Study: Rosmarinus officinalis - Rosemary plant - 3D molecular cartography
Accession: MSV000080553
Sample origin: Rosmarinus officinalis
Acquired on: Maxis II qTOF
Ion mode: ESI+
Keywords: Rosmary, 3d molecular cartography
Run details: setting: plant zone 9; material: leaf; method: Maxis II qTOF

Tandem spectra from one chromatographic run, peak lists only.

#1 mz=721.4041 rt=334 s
strong (>30%): 191.106 285.183 303.193 331.193
medium (5-30%): 215.099 232.139 243.134 248.035 249.110
weak (<5%): 193.030

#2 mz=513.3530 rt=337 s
strong (>30%): 513.351
medium (5-30%): 225.115 225.222
weak (<5%): 224.790

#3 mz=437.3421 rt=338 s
strong (>30%): 189.165 201.162 203.175 247.167 437.343
medium (5-30%): 133.102 159.114 175.147 191.181 259.171

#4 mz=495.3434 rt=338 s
strong (>30%): 433.347 477.342 477.676 478.367 478.411 479.568

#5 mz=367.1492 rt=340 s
strong (>30%): 163.071 346.203
medium (5-30%): 217.549

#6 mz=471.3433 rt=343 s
strong (>30%): 109.106 471.337
medium (5-30%): 159.110 163.142 171.119 175.142 187.140 227.137 235.205 453.337

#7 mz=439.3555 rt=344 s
strong (>30%): 189.160 439.357
medium (5-30%): 95.088 161.135 164.114 189.087 233.186 235.111 235.169 421.322

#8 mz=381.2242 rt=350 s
strong (>30%): 381.222
medium (5-30%): 130.099 340.156
weak (<5%): 337.229

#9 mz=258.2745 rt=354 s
strong (>30%): 190.070 232.221 242.119

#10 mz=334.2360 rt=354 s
strong (>30%): 246.157 288.206
medium (5-30%): 149.060 163.073 175.074 176.079 191.107 192.104 218.124 245.150

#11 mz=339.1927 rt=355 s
strong (>30%): 170.112 293.848

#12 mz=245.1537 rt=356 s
strong (>30%): 149.062 175.073 245.155
medium (5-30%): 123.115 137.065 139.165 151.070 157.063 163.075 189.093
